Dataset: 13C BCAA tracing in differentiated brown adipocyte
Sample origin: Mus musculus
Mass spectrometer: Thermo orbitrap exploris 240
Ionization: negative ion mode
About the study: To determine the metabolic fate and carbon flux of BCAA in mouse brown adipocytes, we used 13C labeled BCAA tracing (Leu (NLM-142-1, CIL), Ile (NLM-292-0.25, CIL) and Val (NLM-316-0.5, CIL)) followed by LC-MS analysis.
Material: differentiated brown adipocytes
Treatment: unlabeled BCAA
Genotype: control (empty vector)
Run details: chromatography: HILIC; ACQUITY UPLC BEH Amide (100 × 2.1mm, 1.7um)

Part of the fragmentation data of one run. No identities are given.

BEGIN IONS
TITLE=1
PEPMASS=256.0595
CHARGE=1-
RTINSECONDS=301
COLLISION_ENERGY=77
212.067 80
141.067 81
134.048 37
115.885 41
97.041 35
61.988 100
57.976 94
56.043 29
END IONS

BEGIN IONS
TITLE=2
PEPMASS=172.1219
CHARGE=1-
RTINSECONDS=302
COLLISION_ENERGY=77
172.122 100
154.947 11
154.089 95
134.047 2
126.094 4
88.040 3
87.020 1
76.970 2
73.015 47
61.988 9
57.984 1
55.925 1
41.999 1
END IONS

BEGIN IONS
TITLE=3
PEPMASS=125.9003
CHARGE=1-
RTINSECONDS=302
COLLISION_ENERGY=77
125.900 100
82.030 4
41.999 1
41.015 1
END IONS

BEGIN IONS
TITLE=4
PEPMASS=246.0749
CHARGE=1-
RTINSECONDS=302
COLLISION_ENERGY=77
244.051 3
201.855 2
171.066 2
164.072 100
160.062 1
147.045 41
123.902 9
72.009 12
65.986 2
61.988 3
59.014 5
END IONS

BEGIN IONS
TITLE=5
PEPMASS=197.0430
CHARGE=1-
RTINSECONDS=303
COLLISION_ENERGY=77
178.984 6
154.948 2
126.056 3
108.077 1
76.970 2
61.988 100
45.993 2
END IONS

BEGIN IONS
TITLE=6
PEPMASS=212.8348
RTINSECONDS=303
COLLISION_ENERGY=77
212.835 17
197.992 1
168.989 1
141.067 1
131.091 6
131.085 1
130.087 59
123.902 32
114.936 100
113.036 3
87.009 1
86.025 2
85.041 2
59.014 2
END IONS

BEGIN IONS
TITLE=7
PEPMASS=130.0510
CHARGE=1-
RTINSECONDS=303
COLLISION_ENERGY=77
86.025 100
END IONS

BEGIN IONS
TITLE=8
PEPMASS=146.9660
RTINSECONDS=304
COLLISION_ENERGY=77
146.966 1
103.957 3
61.988 100
45.993 3
END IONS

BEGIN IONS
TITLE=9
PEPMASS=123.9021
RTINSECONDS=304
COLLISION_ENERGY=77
123.902 100
61.988 1
END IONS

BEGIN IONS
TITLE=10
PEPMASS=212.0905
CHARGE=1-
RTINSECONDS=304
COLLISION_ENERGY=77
130.087 100
130.051 1
124.008 2
123.902 24
114.936 71
86.025 3
79.958 1
61.988 3
59.014 4
END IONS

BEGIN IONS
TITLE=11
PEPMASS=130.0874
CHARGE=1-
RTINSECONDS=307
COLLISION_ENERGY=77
130.087 100
86.025 3
END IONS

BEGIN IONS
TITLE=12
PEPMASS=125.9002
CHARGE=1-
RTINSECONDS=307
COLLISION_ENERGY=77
125.900 100
85.030 1
82.030 4
41.999 1
41.015 1
END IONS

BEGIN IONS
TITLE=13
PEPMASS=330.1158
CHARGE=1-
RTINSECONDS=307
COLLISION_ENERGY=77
172.122 2
61.988 100
END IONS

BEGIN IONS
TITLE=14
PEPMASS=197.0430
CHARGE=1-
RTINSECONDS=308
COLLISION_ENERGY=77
178.984 7
154.948 3
143.870 1
134.988 1
126.056 2
76.970 4
61.988 100
57.957 2
45.994 3
END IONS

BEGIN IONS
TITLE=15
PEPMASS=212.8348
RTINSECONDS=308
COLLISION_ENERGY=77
212.835 20
197.991 3
168.990 2
146.097 2
141.067 2
133.010 2
131.091 3
130.087 26
123.902 34
114.936 100
114.912 2
113.036 3
86.025 3
59.014 2
END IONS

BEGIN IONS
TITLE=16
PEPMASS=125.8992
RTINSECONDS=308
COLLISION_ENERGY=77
125.900 100
82.030 3
41.015 1
END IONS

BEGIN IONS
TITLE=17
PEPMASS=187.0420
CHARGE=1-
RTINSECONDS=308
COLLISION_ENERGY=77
187.042 100
178.004 3
137.941 9
115.021 64
81.883 3
71.014 7
43.000 8
END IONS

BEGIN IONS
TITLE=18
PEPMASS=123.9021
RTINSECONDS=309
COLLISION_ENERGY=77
123.902 100
END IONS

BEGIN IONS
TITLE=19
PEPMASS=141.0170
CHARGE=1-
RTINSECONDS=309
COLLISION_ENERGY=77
141.017 1
59.014 100
END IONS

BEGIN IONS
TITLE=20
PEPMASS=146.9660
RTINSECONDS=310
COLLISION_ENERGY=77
146.966 2
103.957 5
61.988 100
57.976 3
45.994 3
END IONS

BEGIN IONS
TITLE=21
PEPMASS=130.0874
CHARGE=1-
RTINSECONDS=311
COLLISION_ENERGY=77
130.088 100
86.025 3
END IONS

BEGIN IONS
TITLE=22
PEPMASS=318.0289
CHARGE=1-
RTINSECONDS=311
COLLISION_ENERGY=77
318.029 40
282.007 4
251.997 17
238.018 4
218.104 7
212.003 6
198.958 3
157.919 3
125.929 3
116.929 100
115.921 45
99.926 92
88.040 9
61.989 6
END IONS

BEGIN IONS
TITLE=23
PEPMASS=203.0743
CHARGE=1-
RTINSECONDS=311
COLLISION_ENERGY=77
116.051 33
114.936 100
61.954 20
59.014 30
END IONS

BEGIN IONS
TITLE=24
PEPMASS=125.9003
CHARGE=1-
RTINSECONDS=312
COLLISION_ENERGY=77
125.900 100
82.030 3
41.999 1
41.015 1
END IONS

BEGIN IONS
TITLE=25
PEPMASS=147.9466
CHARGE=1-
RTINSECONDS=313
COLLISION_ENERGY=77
147.947 6
103.957 100
78.959 1
61.988 2
59.014 6
END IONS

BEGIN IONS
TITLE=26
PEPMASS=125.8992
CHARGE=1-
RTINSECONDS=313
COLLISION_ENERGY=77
125.900 100
82.030 3
41.999 1
END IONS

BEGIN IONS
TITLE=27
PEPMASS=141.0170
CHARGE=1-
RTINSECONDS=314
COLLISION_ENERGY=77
59.014 100
END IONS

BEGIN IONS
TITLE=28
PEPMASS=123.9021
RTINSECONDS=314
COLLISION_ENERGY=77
123.902 100
END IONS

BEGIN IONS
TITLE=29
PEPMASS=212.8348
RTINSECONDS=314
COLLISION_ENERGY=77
212.835 18
197.992 2
168.989 1
141.067 1
131.091 4
130.087 34
123.902 31
114.936 100
113.036 1
59.014 1
END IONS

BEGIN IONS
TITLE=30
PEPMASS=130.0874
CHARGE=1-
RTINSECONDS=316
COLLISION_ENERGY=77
130.087 100
86.025 1
END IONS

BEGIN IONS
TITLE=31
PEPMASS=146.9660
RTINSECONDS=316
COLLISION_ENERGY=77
146.966 2
103.957 2
61.988 100
57.976 2
45.993 3
END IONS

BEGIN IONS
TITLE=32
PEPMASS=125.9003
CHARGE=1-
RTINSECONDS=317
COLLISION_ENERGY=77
125.900 100
82.030 4
41.999 1
41.015 1
END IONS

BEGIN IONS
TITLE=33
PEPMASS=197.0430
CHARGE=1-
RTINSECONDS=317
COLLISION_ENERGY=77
178.984 7
154.947 1
134.047 1
126.056 2
116.935 1
76.970 3
61.988 100
45.994 2
END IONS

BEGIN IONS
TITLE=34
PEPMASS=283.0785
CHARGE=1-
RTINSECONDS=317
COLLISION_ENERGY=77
201.025 2
130.087 3
61.988 100
59.014 3
END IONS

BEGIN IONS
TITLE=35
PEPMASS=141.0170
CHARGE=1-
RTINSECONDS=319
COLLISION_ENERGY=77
141.017 1
59.014 100
END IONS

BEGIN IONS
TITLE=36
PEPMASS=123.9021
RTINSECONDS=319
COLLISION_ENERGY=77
123.902 100
61.988 2
END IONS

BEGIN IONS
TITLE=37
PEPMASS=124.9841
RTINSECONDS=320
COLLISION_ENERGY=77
82.030 4
61.988 100
59.912 1
59.014 1
45.994 4
END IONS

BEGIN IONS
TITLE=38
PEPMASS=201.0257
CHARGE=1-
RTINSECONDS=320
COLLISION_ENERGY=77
201.025 13
159.015 2
157.036 6
135.945 1
84.977 1
78.919 2
66.973 2
61.988 5
59.014 100
END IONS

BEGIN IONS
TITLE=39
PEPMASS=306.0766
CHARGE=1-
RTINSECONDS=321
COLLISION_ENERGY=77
259.002 10
229.981 9
229.134 87
225.288 10
205.868 11
195.208 10
151.184 9
148.044 96
137.072 22
124.985 10
116.935 10
114.936 15
91.962 9
61.988 100
END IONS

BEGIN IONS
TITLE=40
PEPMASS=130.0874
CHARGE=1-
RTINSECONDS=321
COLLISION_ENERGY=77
130.087 100
86.025 2
END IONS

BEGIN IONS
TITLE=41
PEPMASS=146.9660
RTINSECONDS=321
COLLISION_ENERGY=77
146.966 1
103.957 2
61.988 100
57.976 1
46.996 3
45.993 3
END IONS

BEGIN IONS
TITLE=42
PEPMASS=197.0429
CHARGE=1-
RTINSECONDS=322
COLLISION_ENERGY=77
178.984 7
154.948 2
134.048 2
126.056 2
104.083 1
76.970 3
61.988 100
45.993 2
END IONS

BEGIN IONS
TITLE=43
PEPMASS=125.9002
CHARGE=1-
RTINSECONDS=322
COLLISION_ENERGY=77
125.900 100
82.030 5
41.999 1
41.015 1
END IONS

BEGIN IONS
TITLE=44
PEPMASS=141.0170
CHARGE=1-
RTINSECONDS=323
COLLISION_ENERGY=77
141.017 1
97.066 2
59.014 100
END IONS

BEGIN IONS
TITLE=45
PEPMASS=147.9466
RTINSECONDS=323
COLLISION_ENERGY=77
103.957 9
100.040 3
46.996 100
END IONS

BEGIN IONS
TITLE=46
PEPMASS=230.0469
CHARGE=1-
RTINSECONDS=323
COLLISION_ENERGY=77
199.977 2
153.903 2
148.044 100
127.898 2
100.041 7
61.988 4
61.929 2
61.048 2
60.976 2
60.965 2
59.014 5
54.061 2
END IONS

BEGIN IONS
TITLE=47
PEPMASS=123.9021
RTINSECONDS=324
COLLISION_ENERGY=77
124.007 1
123.902 100
END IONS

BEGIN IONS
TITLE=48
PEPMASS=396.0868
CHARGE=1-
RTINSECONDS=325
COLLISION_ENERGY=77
289.102 1
61.988 100
END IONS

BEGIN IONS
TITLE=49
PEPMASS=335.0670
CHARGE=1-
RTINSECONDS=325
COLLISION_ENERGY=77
238.084 3
61.988 100
END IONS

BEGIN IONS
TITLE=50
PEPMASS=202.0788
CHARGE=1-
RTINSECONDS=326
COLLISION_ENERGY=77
174.993 16
160.977 9
114.936 100
61.989 7
59.014 85
END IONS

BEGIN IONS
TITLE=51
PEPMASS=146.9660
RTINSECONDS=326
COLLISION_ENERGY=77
146.966 1
103.957 2
61.988 100
57.976 3
46.996 3
45.993 3
END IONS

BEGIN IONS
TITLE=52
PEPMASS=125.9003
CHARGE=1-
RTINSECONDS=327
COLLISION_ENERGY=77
125.900 100
82.030 3
41.999 1
END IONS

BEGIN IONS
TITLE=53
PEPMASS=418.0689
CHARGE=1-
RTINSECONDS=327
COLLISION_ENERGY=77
318.059 8
311.084 17
274.070 7
245.112 40
211.219 4
211.124 6
174.039 12
157.077 67
156.070 6
137.878 5
117.958 35
111.873 4
74.007 13
61.988 100
END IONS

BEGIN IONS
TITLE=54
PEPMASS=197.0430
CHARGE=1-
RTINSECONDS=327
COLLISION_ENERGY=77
178.984 11
154.948 2
139.082 1
134.048 2
126.056 3
76.970 5
68.940 1
61.988 100
51.041 1
47.926 1
45.994 3
END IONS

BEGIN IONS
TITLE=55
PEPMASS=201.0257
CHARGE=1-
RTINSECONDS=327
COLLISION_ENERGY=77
201.025 11
159.015 3
157.036 5
145.062 2
139.088 3
135.945 3
127.052 3
101.947 1
82.006 1
72.046 3
66.950 1
61.988 4
59.014 100
END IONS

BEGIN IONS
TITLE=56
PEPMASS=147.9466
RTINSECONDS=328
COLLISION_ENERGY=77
147.946 4
103.957 55
100.040 3
61.988 3
59.014 4
46.996 100
END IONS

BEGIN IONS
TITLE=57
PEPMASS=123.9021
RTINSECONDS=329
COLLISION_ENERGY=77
123.902 100
79.957 1
END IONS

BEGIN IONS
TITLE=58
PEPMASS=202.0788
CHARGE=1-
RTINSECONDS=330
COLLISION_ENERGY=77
191.921 5
190.133 4
182.965 5
174.992 10
165.914 5
114.936 100
80.081 4
79.084 4
61.989 9
59.014 63
END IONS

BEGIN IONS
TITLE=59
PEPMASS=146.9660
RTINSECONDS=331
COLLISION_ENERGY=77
146.966 2
103.957 6
61.988 100
57.976 3
46.996 3
45.993 3
END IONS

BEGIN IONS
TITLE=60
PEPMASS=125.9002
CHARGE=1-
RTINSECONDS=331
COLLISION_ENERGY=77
125.900 100
82.030 3
81.953 1
41.999 1
41.015 1
END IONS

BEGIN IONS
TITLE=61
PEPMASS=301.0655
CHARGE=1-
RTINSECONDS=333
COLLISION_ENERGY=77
219.978 2
61.988 100
END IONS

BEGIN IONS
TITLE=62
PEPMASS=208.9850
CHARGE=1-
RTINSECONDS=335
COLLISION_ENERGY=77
194.810 14
192.024 15
124.008 100
121.030 38
94.133 11
80.965 20
79.957 30
61.988 68
48.036 13
END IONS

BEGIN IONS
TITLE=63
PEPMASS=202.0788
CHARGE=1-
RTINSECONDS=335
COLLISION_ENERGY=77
174.007 3
164.109 4
139.914 4
114.936 100
62.077 3
59.014 20
END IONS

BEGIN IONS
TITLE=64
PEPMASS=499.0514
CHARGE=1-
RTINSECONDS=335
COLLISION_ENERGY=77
249.022 8
124.007 100
79.957 40
END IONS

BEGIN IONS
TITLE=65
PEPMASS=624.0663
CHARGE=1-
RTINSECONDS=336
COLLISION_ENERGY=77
249.022 31
124.007 100
79.957 46
END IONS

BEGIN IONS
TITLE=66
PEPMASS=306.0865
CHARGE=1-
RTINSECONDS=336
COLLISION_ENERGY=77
229.135 23
207.009 2
205.868 3
137.072 4
135.907 2
126.003 39
125.011 2
124.007 100
117.035 2
116.935 4
114.937 2
81.962 2
81.953 12
79.957 41
END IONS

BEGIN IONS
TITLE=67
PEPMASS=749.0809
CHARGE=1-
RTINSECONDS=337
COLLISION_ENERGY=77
249.022 66
124.007 100
79.957 54
END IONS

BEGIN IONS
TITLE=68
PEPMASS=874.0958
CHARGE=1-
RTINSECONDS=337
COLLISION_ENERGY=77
624.067 1
499.051 5
374.036 3
249.022 55
124.007 100
END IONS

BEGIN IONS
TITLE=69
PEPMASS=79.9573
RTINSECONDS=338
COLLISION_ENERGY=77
79.957 100
68.971 1
END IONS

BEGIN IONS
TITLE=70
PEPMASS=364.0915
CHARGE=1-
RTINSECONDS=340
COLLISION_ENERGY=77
217.083 3
208.146 1
124.007 100
79.957 37
END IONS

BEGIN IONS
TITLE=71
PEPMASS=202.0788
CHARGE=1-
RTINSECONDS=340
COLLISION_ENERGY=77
174.992 4
173.057 2
137.941 2
131.124 2
128.937 2
114.936 100
108.054 4
88.041 3
59.014 15
50.081 2
49.921 2
46.030 2
END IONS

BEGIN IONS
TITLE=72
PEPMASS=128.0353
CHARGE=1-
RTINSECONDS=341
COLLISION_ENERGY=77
128.035 100
82.030 2
END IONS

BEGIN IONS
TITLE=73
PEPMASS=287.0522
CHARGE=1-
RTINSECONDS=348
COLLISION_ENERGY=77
111.020 100
END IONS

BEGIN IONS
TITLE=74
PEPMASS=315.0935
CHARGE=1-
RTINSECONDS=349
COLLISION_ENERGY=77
217.003 2
207.064 5
190.037 7
162.042 2
150.042 24
135.030 6
73.949 1
61.988 100
59.014 1
END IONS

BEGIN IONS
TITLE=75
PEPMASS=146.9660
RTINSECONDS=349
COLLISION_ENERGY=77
146.966 1
103.957 1
61.988 100
45.993 3
END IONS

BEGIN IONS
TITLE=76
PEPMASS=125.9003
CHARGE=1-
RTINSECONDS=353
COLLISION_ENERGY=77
125.900 100
82.030 1
65.999 1
41.999 2
41.014 1
END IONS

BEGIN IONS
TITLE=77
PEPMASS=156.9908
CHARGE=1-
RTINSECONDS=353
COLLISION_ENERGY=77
59.014 100
END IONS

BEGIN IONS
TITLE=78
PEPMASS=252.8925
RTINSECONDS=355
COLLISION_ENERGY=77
153.012 3
79.957 5
72.993 4
59.014 100
END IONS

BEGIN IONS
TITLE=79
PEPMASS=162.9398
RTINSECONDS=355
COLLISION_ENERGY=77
119.050 6
118.993 100
68.026 11
61.988 32
END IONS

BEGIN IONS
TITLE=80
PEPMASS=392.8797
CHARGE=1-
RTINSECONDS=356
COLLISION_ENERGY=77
156.991 22
141.017 2
59.014 100
END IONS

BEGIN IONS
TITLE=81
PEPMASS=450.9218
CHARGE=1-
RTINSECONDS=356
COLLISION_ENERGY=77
156.991 53
59.014 100
END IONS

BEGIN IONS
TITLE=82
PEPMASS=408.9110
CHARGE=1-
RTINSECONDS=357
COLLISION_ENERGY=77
156.991 35
59.014 100
END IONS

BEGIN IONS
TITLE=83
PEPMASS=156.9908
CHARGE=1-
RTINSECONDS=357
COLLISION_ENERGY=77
61.018 5
59.014 100
END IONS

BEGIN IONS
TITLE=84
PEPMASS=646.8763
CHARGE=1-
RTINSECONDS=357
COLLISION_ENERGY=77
254.968 2
156.991 100
END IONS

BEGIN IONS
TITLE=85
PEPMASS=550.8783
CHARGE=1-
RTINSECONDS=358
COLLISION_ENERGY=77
158.989 22
157.994 1
156.991 98
61.018 1
59.014 100
END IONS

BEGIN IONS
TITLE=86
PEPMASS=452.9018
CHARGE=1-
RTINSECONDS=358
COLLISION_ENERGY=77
158.989 12
156.991 38
61.018 1
59.014 100
END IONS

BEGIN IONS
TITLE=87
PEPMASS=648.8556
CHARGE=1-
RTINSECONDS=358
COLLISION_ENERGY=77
294.903 3
254.968 1
158.989 15
157.994 1
156.991 100
END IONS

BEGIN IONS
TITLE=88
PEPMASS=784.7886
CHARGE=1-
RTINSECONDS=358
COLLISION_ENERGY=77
628.769 1
530.792 4
432.815 3
392.880 39
334.839 4
295.906 1
294.903 79
236.861 7
196.926 2
156.991 100
END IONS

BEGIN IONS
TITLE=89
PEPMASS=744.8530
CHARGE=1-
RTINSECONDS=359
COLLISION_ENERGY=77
352.867 1
350.869 1
296.901 1
294.903 3
254.968 3
156.991 100
END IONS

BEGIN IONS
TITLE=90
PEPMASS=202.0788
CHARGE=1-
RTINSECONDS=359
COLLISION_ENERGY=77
137.941 9
105.019 9
96.991 7
59.014 100
END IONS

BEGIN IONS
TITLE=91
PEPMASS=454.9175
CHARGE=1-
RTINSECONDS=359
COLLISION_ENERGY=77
443.211 1
284.140 1
261.769 2
198.858 1
180.793 1
158.989 21
157.995 1
156.991 28
140.091 1
64.034 1
61.989 2
61.018 4
60.017 2
59.014 100
END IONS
